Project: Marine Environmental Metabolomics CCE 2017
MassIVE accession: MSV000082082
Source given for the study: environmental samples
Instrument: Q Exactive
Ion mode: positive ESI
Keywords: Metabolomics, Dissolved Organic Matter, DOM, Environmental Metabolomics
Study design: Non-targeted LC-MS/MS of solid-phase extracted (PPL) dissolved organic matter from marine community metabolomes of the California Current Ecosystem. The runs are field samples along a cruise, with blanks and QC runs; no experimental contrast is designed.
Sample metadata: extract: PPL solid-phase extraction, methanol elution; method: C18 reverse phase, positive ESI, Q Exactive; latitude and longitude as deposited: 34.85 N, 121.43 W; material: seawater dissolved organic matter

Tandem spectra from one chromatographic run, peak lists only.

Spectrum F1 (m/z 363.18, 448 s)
197.1331 0.25
225.1280 0.25
243.1382 0.27
257.1533 0.35
271.1687 0.30
281.1538 0.24
285.1485 0.39
299.1640 0.43
303.1593 0.32
317.1752 0.49
327.1590 0.31
331.1553 0.25
345.1707 0.68
363.1810 1.00

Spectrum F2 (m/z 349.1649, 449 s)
183.1173 0.24
215.1075 0.23
225.1284 0.23
229.1226 0.31
243.1378 0.36
257.1539 0.30
271.1333 0.36
285.1485 0.37
285.1845 0.25
289.1433 0.30
303.1589 0.43
331.1541 0.50
331.1907 0.30
349.1646 1.00

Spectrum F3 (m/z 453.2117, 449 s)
135.0807 0.25
269.1180 0.24
283.1330 0.32
287.1276 0.29
297.1483 0.25
329.1758 0.26
339.1607 0.26
343.1552 0.25
357.1714 0.40
361.1301 0.25
375.1811 0.31
421.1410 0.39
435.2030 0.24
453.2131 1.00

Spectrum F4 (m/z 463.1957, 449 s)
95.0859 0.63
109.1009 0.59
121.1014 0.63
171.1170 0.66
173.0965 0.74
187.1124 0.59
199.1124 0.60
325.1443 0.66
339.1596 0.76
385.1643 0.68
403.1757 1.00
431.1701 0.68
445.1775 0.77
445.2349 0.92

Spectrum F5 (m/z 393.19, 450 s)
213.1272 0.41
241.1219 0.40
255.1376 0.52
269.1527 0.46
287.1639 0.41
297.1483 0.57
301.1441 0.39
315.1226 0.44
315.1591 0.69
329.1749 0.57
333.1698 0.38
361.1631 0.46
375.1820 0.43
393.1916 1.00

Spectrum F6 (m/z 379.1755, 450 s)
171.1168 0.25
241.1230 0.36
255.1382 0.32
259.1322 0.26
273.1486 0.31
283.1324 0.31
301.1432 0.44
315.1584 0.29
319.1545 0.30
329.1381 0.25
333.1692 0.26
343.1535 0.24
361.1645 0.48
379.1741 1.00

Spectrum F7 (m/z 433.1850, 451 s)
159.1169 0.52
311.1637 0.56
325.1438 0.51
329.1753 0.52
339.1599 0.66
343.1551 0.53
357.1699 0.56
371.1882 0.67
385.1669 0.64
389.1959 0.50
399.1822 0.59
403.1287 0.62
403.1827 0.69
417.1928 1.00

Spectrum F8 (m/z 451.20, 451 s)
107.0857 0.16
119.0856 0.14
121.1014 0.15
145.1012 0.13
173.0965 0.13
267.1387 0.18
295.1319 0.15
313.1437 0.16
373.1634 0.19
401.1604 0.16
419.1747 0.16
433.1860 0.15
447.3483 0.16
451.1974 1.00

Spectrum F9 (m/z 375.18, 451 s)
107.0856 0.11
119.0858 0.11
157.1018 0.11
237.1279 0.12
269.1533 0.22
283.1325 0.13
283.1650 0.14
297.1480 0.20
311.1636 0.19
315.1582 0.12
329.1747 0.22
339.1597 0.12
357.1703 0.34
375.1797 1.00

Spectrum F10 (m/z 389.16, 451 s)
171.1171 0.08
241.1225 0.08
269.1533 0.13
283.1322 0.08
283.1689 0.10
311.1271 0.08
311.1647 0.10
325.1801 0.10
329.1747 0.09
343.1910 0.13
357.1335 0.08
371.1484 0.08
371.1887 0.17
389.1576 1.00

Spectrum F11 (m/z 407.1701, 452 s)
171.1175 0.12
227.1067 0.11
283.1325 0.11
311.1635 0.13
315.1225 0.11
329.1382 0.16
329.1748 0.11
343.1899 0.12
347.1485 0.11
371.1856 0.14
375.1437 0.16
389.1505 0.13
389.2025 0.15
407.1680 1.00

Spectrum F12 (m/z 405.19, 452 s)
107.0856 0.16
145.1013 0.14
267.1378 0.14
281.1540 0.17
299.1639 0.16
309.1480 0.14
313.1425 0.14
327.1596 0.25
341.1750 0.17
345.1711 0.16
359.1856 0.18
373.1686 0.16
387.1802 0.33
405.1914 1.00

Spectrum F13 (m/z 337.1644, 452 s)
145.1015 0.36
171.1171 0.40
199.1118 0.38
213.1278 0.52
217.1225 0.43
231.1380 0.60
241.1227 0.41
245.1537 0.38
259.1329 0.56
273.1485 0.58
291.1595 0.51
301.1433 0.48
319.1541 0.74
337.1642 1.00

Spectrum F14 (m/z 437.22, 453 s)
107.0859 0.55
133.1018 0.51
215.1070 0.64
225.0928 0.51
229.1236 0.60
271.1337 0.53
299.1291 0.96
317.1405 0.56
327.1235 0.56
327.1601 0.56
359.1504 0.59
359.1891 0.54
405.1505 1.00
419.1703 0.58

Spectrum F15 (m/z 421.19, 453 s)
119.0859 0.11
145.1016 0.10
171.1174 0.13
173.0964 0.11
283.1330 0.14
297.1489 0.12
315.1587 0.14
325.1439 0.15
343.1546 0.16
371.1484 0.11
375.1797 0.11
389.1620 0.14
403.1695 0.15
421.1847 1.00

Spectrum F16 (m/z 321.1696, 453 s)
145.1013 0.26
159.1173 0.32
173.0969 0.28
187.1116 0.32
201.0906 0.28
215.1071 0.30
215.1427 0.28
243.1380 0.35
257.1533 0.44
261.1108 0.26
261.1477 0.38
275.1641 0.52
303.1588 0.69
321.1698 1.00

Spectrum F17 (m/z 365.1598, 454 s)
157.1014 0.19
199.1120 0.20
217.1225 0.21
227.1086 0.20
241.1229 0.21
245.1176 0.22
269.1535 0.20
287.1284 0.25
287.1641 0.25
301.1795 0.34
329.1744 0.25
347.1484 0.21
347.1858 0.36
365.1584 1.00

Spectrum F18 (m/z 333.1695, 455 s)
157.1018 0.27
171.1167 0.29
185.1330 0.22
213.1279 0.27
227.1076 0.27
227.1433 0.24
241.1234 0.23
255.1385 0.30
269.1539 0.38
273.1480 0.27
287.1641 0.50
297.1485 0.28
315.1591 0.55
333.1697 1.00

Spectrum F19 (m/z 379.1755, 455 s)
213.1281 0.25
241.1233 0.31
255.1374 0.28
259.1318 0.29
273.1490 0.26
283.1328 0.29
301.1433 0.48
315.1591 0.32
319.1540 0.31
333.1697 0.34
343.1540 0.27
347.1492 0.29
361.1648 0.44
379.1747 1.00

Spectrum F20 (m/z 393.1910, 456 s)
241.1238 0.29
255.1387 0.30
269.1537 0.39
283.1329 0.29
287.1639 0.29
297.1478 0.42
315.1589 0.46
329.1748 0.49
343.1540 0.36
347.1868 0.28
357.1704 0.31
361.1659 0.30
375.1813 0.49
393.1914 1.00

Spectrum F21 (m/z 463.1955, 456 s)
95.0857 0.55
107.0855 0.63
119.0858 0.78
159.1171 0.73
187.1111 0.61
367.1537 0.58
371.1855 0.55
385.1656 0.80
403.1735 0.59
409.2021 0.63
417.1882 0.64
427.2119 0.68
431.1700 0.63
445.1754 1.00

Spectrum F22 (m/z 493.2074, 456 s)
109.0652 0.09
119.0860 0.10
135.0806 0.09
159.1175 0.09
161.0970 0.10
189.0912 0.08
203.1064 0.09
253.1235 0.09
295.1341 0.09
351.1606 0.08
447.3481 0.12
461.1812 0.11
475.1952 0.12
493.2074 1.00

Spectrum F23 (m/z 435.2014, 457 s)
133.1014 0.16
161.0968 0.18
239.1073 0.16
255.1387 0.16
311.1643 0.24
315.1588 0.17
329.1747 0.18
339.1595 0.19
357.1708 0.25
385.1650 0.16
399.1810 0.16
403.1753 0.17
417.1895 0.33
435.2061 1.00

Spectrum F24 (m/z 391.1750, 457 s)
149.0236 1.00
167.0338 0.10
225.1282 0.10
253.1230 0.09
267.1384 0.10
285.1489 0.10
299.1283 0.09
313.1433 0.14
331.1545 0.11
345.1708 0.10
359.1493 0.11
373.1632 0.15
373.2045 0.10
391.1741 0.74

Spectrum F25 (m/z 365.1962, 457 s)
125.0601 0.27
219.1381 0.35
227.1078 0.20
231.1744 0.40
245.1178 0.20
259.1693 0.39
277.1796 1.00
283.1686 0.24
287.1279 0.22
287.1639 0.28
301.1797 0.32
305.1751 0.21
347.1862 0.54
365.1965 0.22

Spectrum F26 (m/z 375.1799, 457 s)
241.1230 0.11
251.1434 0.12
255.1375 0.15
269.1174 0.11
269.1540 0.17
283.1702 0.11
297.1483 0.17
311.1642 0.19
315.1590 0.18
329.1750 0.25
343.1559 0.12
357.1699 0.23
357.2071 0.13
375.1801 1.00

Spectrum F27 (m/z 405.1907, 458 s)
157.1014 0.15
225.1283 0.13
267.1381 0.15
281.1536 0.18
285.1485 0.14
309.1487 0.13
327.1595 0.21
341.1756 0.25
345.1709 0.14
359.1863 0.15
373.1272 0.13
373.1654 0.13
387.1786 0.24
405.1906 1.00

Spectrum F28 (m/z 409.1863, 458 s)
171.1175 0.60
229.1232 0.62
243.1389 0.81
253.1236 0.77
271.1331 0.85
285.1484 0.61
299.1277 0.76
303.1590 0.61
313.1432 1.00
317.1389 0.63
331.1541 0.94
359.1490 0.68
377.1612 0.80
391.1717 0.74

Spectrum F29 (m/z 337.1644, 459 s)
171.1169 0.40
199.1116 0.44
213.1279 0.46
217.1235 0.56
231.1385 0.47
245.1178 0.42
245.1546 0.42
259.1339 0.57
273.1488 0.53
277.1436 0.42
291.1591 0.58
301.1792 0.45
319.1544 0.79
337.1658 1.00

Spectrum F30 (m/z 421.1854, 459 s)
107.0858 0.08
241.1235 0.09
283.1330 0.10
297.1478 0.10
301.1430 0.09
315.1592 0.09
329.1395 0.08
343.1543 0.14
361.1643 0.08
375.1815 0.09
385.1577 0.10
389.1594 0.14
403.1714 0.14
421.1847 1.00

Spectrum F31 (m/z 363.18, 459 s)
119.0855 0.24
197.1328 0.31
229.1223 0.29
257.1168 0.24
257.1537 0.37
271.1330 0.23
271.1683 0.28
285.1486 0.47
299.1640 0.43
303.1591 0.33
317.1750 0.41
327.1588 0.28
345.1703 0.55
363.1807 1.00

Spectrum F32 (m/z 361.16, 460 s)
241.1224 0.12
255.1387 0.17
269.1537 0.12
283.1328 0.15
297.1485 0.13
297.1842 0.09
301.1434 0.16
315.1584 0.21
315.1948 0.09
325.1435 0.10
329.1379 0.11
343.1538 0.22
343.1912 0.15
361.1637 1.00

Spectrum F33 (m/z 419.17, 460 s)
173.0956 0.07
225.1279 0.08
281.1518 0.07
295.1676 0.06
323.1646 0.08
341.1398 0.09
341.1752 0.08
355.1894 0.07
359.1475 0.07
373.2054 0.07
387.1383 0.10
401.1554 0.07
401.2020 0.10
419.1659 1.00

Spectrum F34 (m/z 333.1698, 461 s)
157.1014 0.25
171.1168 0.23
213.1273 0.25
227.1077 0.17
227.1433 0.26
241.1221 0.17
241.1588 0.19
255.1388 0.27
269.1540 0.36
273.1487 0.33
287.1642 0.34
315.1591 0.53
315.1955 0.18
333.1696 1.00

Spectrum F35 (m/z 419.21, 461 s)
119.0852 0.34
211.1105 0.39
267.1369 0.32
281.1158 0.43
295.1313 0.33
313.1416 0.35
341.1375 0.34
341.1766 0.43
355.1895 0.49
359.1480 0.36
383.1889 0.43
387.1383 0.46
401.1986 0.71
419.2051 1.00

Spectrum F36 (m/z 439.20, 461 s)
119.0857 0.52
173.0962 0.54
189.0908 0.53
241.1227 0.56
269.1180 0.51
283.1330 0.60
301.1429 0.49
311.1278 0.50
329.1384 0.59
343.1541 0.57
361.1645 0.62
389.1621 0.52
407.1705 0.49
439.2044 1.00

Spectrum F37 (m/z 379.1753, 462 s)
157.1017 0.28
171.1168 0.26
241.1231 0.34
255.1388 0.29
259.1331 0.28
273.1488 0.32
283.1328 0.26
301.1431 0.50
315.1595 0.21
319.1543 0.28
333.1711 0.33
347.1495 0.35
361.1652 0.41
379.1748 1.00

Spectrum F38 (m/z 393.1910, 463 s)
171.1171 0.34
227.1077 0.31
255.1377 0.36
269.1536 0.43
283.1331 0.34
287.1640 0.40
297.1486 0.32
315.1586 0.55
329.1751 0.33
343.1537 0.37
357.1685 0.34
361.1648 0.44
375.1812 0.61
393.1915 1.00

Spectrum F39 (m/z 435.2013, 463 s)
109.0651 0.14
241.1223 0.16
251.1434 0.15
283.1335 0.14
297.1483 0.15
311.1637 0.18
329.1755 0.16
339.1585 0.18
357.1711 0.21
371.1874 0.24
385.1649 0.14
389.1971 0.13
417.1927 0.34
435.2061 1.00

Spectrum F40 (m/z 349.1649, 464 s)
225.1285 0.25
229.1224 0.33
243.1381 0.40
271.1332 0.42
285.1485 0.44
285.1843 0.25
289.1436 0.34
303.1589 0.42
313.1431 0.23
313.1798 0.26
317.1380 0.32
331.1533 0.48
331.1910 0.49
349.1646 1.00

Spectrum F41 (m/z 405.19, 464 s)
109.0650 0.13
119.0858 0.16
281.1538 0.15
299.1648 0.15
309.1483 0.14
313.1436 0.14
327.1592 0.21
341.1752 0.18
345.1706 0.13
359.1854 0.20
369.1698 0.13
387.1784 0.29
387.2195 0.13
405.1909 1.00

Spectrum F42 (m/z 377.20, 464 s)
239.1426 0.32
271.1336 0.35
299.1275 0.37
299.1638 0.43
313.1793 0.44
317.1386 0.39
327.1594 0.37
331.1537 0.42
331.1912 0.40
341.1759 0.34
345.1331 0.38
359.1484 0.38
359.1865 0.64
377.1967 1.00

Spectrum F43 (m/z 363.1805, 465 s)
157.1016 0.25
197.1323 0.24
225.1284 0.27
239.1442 0.26
243.1383 0.27
257.1541 0.29
271.1694 0.29
285.1484 0.41
299.1642 0.56
303.1591 0.27
317.1753 0.42
331.1549 0.26
345.1703 0.68
363.1811 1.00

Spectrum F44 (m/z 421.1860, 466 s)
173.0964 0.09
255.1386 0.10
269.1175 0.09
283.1333 0.11
297.1489 0.12
301.1441 0.10
311.1281 0.10
315.1587 0.10
325.1441 0.09
325.1806 0.09
343.1550 0.16
389.1583 0.14
403.1734 0.10
421.1915 1.00

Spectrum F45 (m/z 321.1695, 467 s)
173.0962 0.26
173.1331 0.24
201.1270 0.29
215.1074 0.34
215.1428 0.29
229.1230 0.25
243.1394 0.30
257.1544 0.40
261.1137 0.25
261.1482 0.30
275.1644 0.47
285.1488 0.32
303.1591 0.64
321.1700 1.00

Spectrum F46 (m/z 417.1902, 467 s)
119.0859 0.08
157.1011 0.08
173.0967 0.08
251.1430 0.07
283.1672 0.07
297.1486 0.09
311.1644 0.07
339.1591 0.07
353.1744 0.07
381.1694 0.07
385.1639 0.09
399.1792 0.10
399.2193 0.07
417.1906 1.00

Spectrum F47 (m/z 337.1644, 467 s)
157.1015 0.38
171.1169 0.61
173.0964 0.34
213.1280 0.34
217.1223 0.53
231.1384 0.47
235.1330 0.47
259.1331 0.67
273.1487 0.48
277.1436 0.49
291.1592 0.46
305.1380 0.37
319.1540 0.59
337.1632 1.00

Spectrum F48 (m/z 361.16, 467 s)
157.1015 0.12
241.1216 0.16
255.1379 0.19
269.1178 0.12
269.1537 0.14
283.1336 0.15
283.1692 0.13
297.1480 0.17
301.1433 0.17
315.1588 0.22
329.1389 0.12
343.1538 0.27
343.1918 0.21
361.1636 1.00

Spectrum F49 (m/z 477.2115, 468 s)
107.0857 0.13
109.1010 0.07
119.0857 0.07
145.1016 0.14
157.1016 0.14
161.0967 0.08
177.0910 0.07
185.0964 0.12
189.0915 0.11
321.1484 0.07
445.1421 0.10
447.3456 0.15
459.2019 0.19
477.2151 1.00

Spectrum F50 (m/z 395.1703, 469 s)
215.1071 0.29
229.1236 0.23
243.1008 0.21
257.1177 0.26
271.1332 0.24
285.1122 0.19
303.1221 0.23
317.1382 0.25
317.1744 0.22
335.1502 0.23
363.1433 0.28
377.1544 0.26
377.2030 0.21
395.1716 1.00

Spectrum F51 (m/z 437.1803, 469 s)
159.0806 0.11
161.0966 0.13
173.0962 0.12
215.1069 0.13
241.1221 0.12
257.1169 0.15
285.1487 0.11
299.1278 0.14
299.1639 0.12
327.1592 0.11
359.1494 0.15
405.1493 0.15
419.2082 0.12
437.1761 1.00

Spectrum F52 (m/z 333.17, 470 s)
149.0964 0.20
157.1015 0.24
171.1169 0.23
173.0965 0.19
185.1332 0.20
227.1441 0.24
241.1592 0.18
255.1391 0.30
269.1540 0.34
273.1486 0.26
287.1642 0.82
315.1590 0.45
315.1965 0.18
333.1693 1.00

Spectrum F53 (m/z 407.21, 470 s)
241.1232 0.78
269.1161 0.99
269.1536 0.73
283.1318 0.77
301.1431 0.67
315.1208 0.77
329.1374 0.74
329.1751 0.87
343.1903 0.66
347.1498 0.71
371.1847 0.73
375.1397 0.85
389.1524 1.00
389.2039 0.80

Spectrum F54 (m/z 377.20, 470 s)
229.1226 0.35
257.1182 0.38
271.1335 0.36
271.1671 0.36
285.1483 0.35
299.1279 0.39
299.1641 0.45
313.1795 0.53
317.1382 0.35
317.1754 0.36
331.1900 0.38
345.1337 0.36
359.1862 0.61
377.1978 1.00

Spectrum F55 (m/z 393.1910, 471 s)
199.1116 0.27
255.1386 0.40
283.1333 0.30
297.1484 0.28
301.1437 0.32
315.1589 0.46
329.1749 0.37
333.1706 0.37
343.1556 0.30
347.1870 0.27
357.1696 0.29
361.1658 0.37
375.1810 0.51
393.1911 1.00

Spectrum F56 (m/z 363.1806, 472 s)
83.0493 0.41
197.1328 0.22
215.1077 0.22
225.1274 0.22
243.1387 0.23
257.1538 0.38
271.1680 0.23
285.1484 0.35
299.1642 0.36
303.1588 0.26
317.1746 0.39
327.1594 0.31
345.1704 0.60
363.1807 1.00

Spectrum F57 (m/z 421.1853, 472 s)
225.1281 0.10
241.1230 0.12
283.1333 0.11
297.1479 0.10
311.1279 0.10
325.1429 0.10
329.1391 0.10
343.1546 0.17
357.1706 0.12
361.1653 0.11
375.1809 0.11
389.1592 0.19
403.1701 0.14
421.1894 1.00

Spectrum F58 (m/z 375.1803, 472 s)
119.0859 0.11
173.0964 0.09
255.1387 0.11
269.1538 0.16
283.1329 0.12
297.1477 0.18
311.1636 0.15
315.1596 0.18
329.1754 0.12
339.1586 0.11
343.1538 0.13
357.1697 0.23
357.2071 0.11
375.1797 1.00

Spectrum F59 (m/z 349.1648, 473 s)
225.1279 0.21
229.1227 0.24
243.1379 0.31
253.1226 0.20
257.1537 0.20
271.1329 0.34
285.1483 0.25
289.1435 0.29
303.1584 0.27
313.1793 0.21
317.1380 0.28
331.1536 0.35
331.1909 0.25
349.1642 1.00

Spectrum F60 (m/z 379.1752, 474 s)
199.1129 0.17
213.1274 0.19
241.1228 0.26
245.1164 0.18
259.1334 0.23
269.1188 0.18
273.1486 0.17
301.1431 0.32
315.1590 0.21
319.1546 0.18
333.1699 0.18
347.1491 0.24
361.1648 0.24
379.1746 1.00

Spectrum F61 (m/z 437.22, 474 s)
107.0857 0.88
109.0647 0.68
215.1070 0.74
243.1377 0.73
253.1226 0.83
257.1178 0.81
299.1274 0.79
313.1442 0.69
359.1853 0.64
377.1599 0.68
387.1818 0.70
401.1967 0.65
405.1487 1.00
419.2072 0.80

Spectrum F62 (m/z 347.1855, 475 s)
107.0857 0.20
157.1015 0.25
227.1077 0.27
227.1441 0.20
241.1224 0.23
255.1385 0.22
269.1180 0.21
269.1537 0.29
283.1693 0.38
287.1610 0.20
301.1796 0.41
311.1644 0.25
329.1747 0.53
347.1859 1.00

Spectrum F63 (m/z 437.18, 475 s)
109.0652 0.10
215.1072 0.12
229.1225 0.11
267.1013 0.11
299.1642 0.13
313.1431 0.12
327.1590 0.11
331.1539 0.12
341.1752 0.15
359.1868 0.10
377.1590 0.12
405.1496 0.18
419.1693 0.12
437.1747 1.00

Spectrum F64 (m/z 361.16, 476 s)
157.1017 0.10
241.1225 0.13
255.1374 0.16
269.1540 0.12
283.1328 0.14
297.1482 0.10
301.1436 0.15
301.1799 0.09
315.1586 0.14
315.1962 0.10
329.1391 0.11
343.1543 0.19
343.1877 0.16
361.1638 1.00

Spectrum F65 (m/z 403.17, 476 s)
119.0857 0.06
195.1170 0.05
279.1385 0.07
297.1483 0.06
325.1432 0.06
339.1969 0.06
343.1543 0.06
357.1686 0.08
357.2076 0.06
367.1900 0.07
371.1474 0.08
385.1617 0.09
385.2061 0.10
403.1735 1.00

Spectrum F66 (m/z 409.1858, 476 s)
101.0598 1.00
171.1169 0.31
253.1235 0.38
271.1328 0.54
285.1488 0.50
299.1270 0.37
303.1586 0.42
313.1429 0.46
317.1388 0.33
331.1538 0.48
349.1662 0.39
359.1490 0.38
377.1609 0.56
391.1718 0.38

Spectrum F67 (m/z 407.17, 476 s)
213.1274 0.10
241.1241 0.11
255.1374 0.11
269.1189 0.11
283.1682 0.10
311.1625 0.12
329.1739 0.14
343.1901 0.17
347.1479 0.10
357.1690 0.10
375.1401 0.13
389.1510 0.11
389.2036 0.12
407.1668 1.00

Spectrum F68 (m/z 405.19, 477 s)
157.1013 0.15
225.1279 0.12
281.1536 0.14
299.1641 0.15
313.1435 0.14
327.1600 0.19
341.1762 0.16
345.1707 0.19
355.1542 0.12
359.1860 0.15
369.1682 0.16
373.1652 0.14
387.1776 0.26
405.1909 1.00

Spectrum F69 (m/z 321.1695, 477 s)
171.1165 0.27
173.0963 0.30
173.1332 0.25
187.1118 0.25
201.1280 0.34
215.1071 0.25
215.1427 0.32
243.1387 0.34
257.1540 0.45
261.1494 0.30
275.1645 0.45
289.1434 0.23
303.1590 0.66
321.1700 1.00

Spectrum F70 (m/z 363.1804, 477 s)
183.1174 0.26
225.1285 0.28
243.1022 0.27
257.1538 0.33
271.1674 0.32
285.1487 0.57
299.1639 0.51
303.1590 0.34
313.1435 0.26
317.1745 0.40
327.1595 0.35
331.1543 0.41
345.1706 0.55
363.1803 1.00

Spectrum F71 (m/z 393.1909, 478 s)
241.1234 0.44
255.1382 0.58
269.1534 0.38
273.1484 0.42
283.1332 0.47
297.1485 0.53
301.1432 0.51
315.1588 0.76
329.1751 0.44
343.1553 0.63
357.1683 0.38
361.1676 0.51
375.1813 0.68
393.1912 1.00

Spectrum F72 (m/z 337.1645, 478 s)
171.1169 0.45
199.1123 0.38
203.1064 0.35
217.1231 0.45
231.1380 0.49
245.1169 0.44
259.1321 0.51
273.1490 0.30
277.1437 0.44
287.1276 0.35
291.1593 0.33
305.1385 0.54
319.1542 0.60
337.1642 1.00

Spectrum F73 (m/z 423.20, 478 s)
107.0848 0.57
145.1005 0.57
147.0798 0.57
173.0951 0.57
257.1508 0.60
267.1358 0.58
285.1458 0.72
313.1403 1.00
327.1564 0.89
345.1683 0.84
363.1775 0.53
373.1656 0.78
391.1716 0.53
405.1874 0.70

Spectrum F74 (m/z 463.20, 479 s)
121.1017 0.06
161.0964 0.06
175.1122 0.06
191.1072 0.07
237.1275 0.06
325.1427 0.06
325.1796 0.06
339.1584 0.07
367.1918 0.08
385.1638 0.07
431.1684 0.10
445.1811 0.08
445.2298 0.06
463.2001 1.00

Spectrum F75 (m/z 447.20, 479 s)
109.0651 0.57
135.0806 0.62
145.1018 0.60
257.1179 0.61
309.1494 0.50
323.1644 0.50
327.1594 0.50
351.1976 0.52
355.1561 0.51
369.1710 0.47
387.1812 0.60
401.1982 0.61
411.2218 0.53
429.1894 1.00

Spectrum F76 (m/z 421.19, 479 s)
241.1224 0.10
269.1179 0.10
283.1331 0.12
297.1488 0.11
311.1278 0.10
315.1595 0.10
325.1431 0.11
329.1391 0.10
343.1544 0.17
343.1922 0.10
371.1492 0.10
389.1597 0.15
403.1694 0.13
421.1849 1.00

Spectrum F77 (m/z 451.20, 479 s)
157.1018 0.10
161.0964 0.10
199.1116 0.10
229.1236 0.10
295.1332 0.10
323.1642 0.10
341.1394 0.11
355.1912 0.10
373.1656 0.18
401.1598 0.10
419.1681 0.16
433.2263 0.10
447.3466 0.12
451.2061 1.00

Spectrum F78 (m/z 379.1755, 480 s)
171.1174 0.18
199.1122 0.22
213.1278 0.21
227.1077 0.18
241.1230 0.21
255.1386 0.18
259.1335 0.19
287.1276 0.21
301.1435 0.36
319.1544 0.24
347.1491 0.24
361.1648 0.21
361.2017 0.18
379.1740 1.00

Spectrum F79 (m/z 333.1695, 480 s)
157.1018 0.19
171.1170 0.22
185.1328 0.20
213.1277 0.23
227.1437 0.23
255.1379 0.23
269.1538 0.34
273.1486 0.27
287.1644 0.41
297.1480 0.20
301.1430 0.22
315.1586 0.44
315.1956 0.22
333.1690 1.00

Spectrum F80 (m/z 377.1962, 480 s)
257.1539 0.31
285.1479 0.30
299.1284 0.34
299.1638 0.66
313.1799 0.45
317.1383 0.35
317.1698 0.37
327.1594 0.40
331.1906 0.42
341.1747 0.32
345.1319 0.42
345.1711 0.47
359.1865 0.64
377.1970 1.00

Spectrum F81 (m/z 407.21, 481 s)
171.1171 0.55
173.0960 0.56
219.0996 0.82
225.1276 0.58
227.1067 0.56
255.1369 0.63
269.1188 0.70
287.1279 0.55
311.1629 0.66
329.1434 0.65
329.1745 0.78
347.1477 0.61
375.1403 1.00
389.2000 0.95

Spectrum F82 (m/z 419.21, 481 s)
107.0851 0.34
173.0955 0.38
225.1269 0.32
281.1512 0.39
295.1659 0.38
309.1464 0.32
323.1618 0.34
327.1566 0.37
341.1365 0.35
341.1734 0.46
355.1884 0.47
387.1379 0.48
401.1957 0.65
419.2040 1.00

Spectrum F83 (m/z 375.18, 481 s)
209.1331 0.08
211.1124 0.08
237.1277 0.08
255.1382 0.10
269.1548 0.11
283.1692 0.10
297.1492 0.12
311.1638 0.11
315.1591 0.13
325.1432 0.09
329.1750 0.16
343.1541 0.11
357.1696 0.16
375.1792 1.00

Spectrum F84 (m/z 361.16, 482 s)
197.1326 0.10
241.1228 0.11
255.1368 0.14
269.1542 0.13
283.1368 0.10
283.1674 0.11
297.1484 0.13
301.1436 0.14
315.1588 0.17
315.1958 0.12
329.1368 0.10
343.1564 0.19
343.1887 0.16
361.1637 1.00

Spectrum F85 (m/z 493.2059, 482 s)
107.0855 0.10
119.0860 0.10
121.1012 0.06
145.1012 0.06
159.0807 0.06
159.1174 0.05
169.1015 0.06
267.1392 0.06
397.2033 0.05
415.1737 0.06
447.3464 0.12
461.1797 0.15
475.1919 0.11
493.2076 1.00

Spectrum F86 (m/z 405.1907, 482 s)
211.1120 0.11
225.1278 0.11
267.1382 0.13
281.1536 0.14
299.1636 0.15
309.1478 0.12
327.1593 0.17
341.1757 0.13
345.1702 0.16
359.1857 0.14
369.1698 0.12
373.1667 0.15
387.1772 0.14
405.1902 1.00

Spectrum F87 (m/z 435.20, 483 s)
107.0859 0.15
119.0857 0.14
145.1016 0.15
199.1118 0.14
241.1226 0.15
297.1486 0.22
311.1644 0.17
325.1797 0.16
339.1590 0.18
357.1700 0.23
399.1805 0.15
403.1783 0.24
417.1889 0.22
435.2065 1.00

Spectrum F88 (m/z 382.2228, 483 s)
125.0599 0.07
147.1169 0.06
217.1232 0.08
245.1178 0.07
273.1852 0.15
283.1698 0.06
291.1949 0.11
301.1792 0.20
305.1380 0.07
319.1909 0.16
333.1697 0.08
347.1860 1.00
365.1588 0.10
365.1974 0.50

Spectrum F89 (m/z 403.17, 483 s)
107.0858 0.06
145.1012 0.06
187.1121 0.06
237.1284 0.06
255.1385 0.07
297.1858 0.07
311.1613 0.06
325.1808 0.08
339.1951 0.07
359.1851 0.07
371.1473 0.07
385.1637 0.09
385.2027 0.08
403.1737 1.00

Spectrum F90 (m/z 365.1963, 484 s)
171.1175 0.31
227.1077 0.35
231.1376 0.30
245.1170 0.37
273.1847 0.34
287.1280 0.33
287.1649 0.40
291.1955 0.30
301.1806 0.63
319.1916 0.42
329.1751 0.33
347.1495 0.33
347.1867 1.00
365.1983 0.40

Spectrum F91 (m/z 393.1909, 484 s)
157.1017 0.34
227.1075 0.37
241.1222 0.44
255.1380 0.49
269.1536 0.41
273.1492 0.33
297.1487 0.34
301.1435 0.34
315.1585 0.54
329.1755 0.33
343.1550 0.41
361.1677 0.34
375.1813 0.57
393.1914 1.00
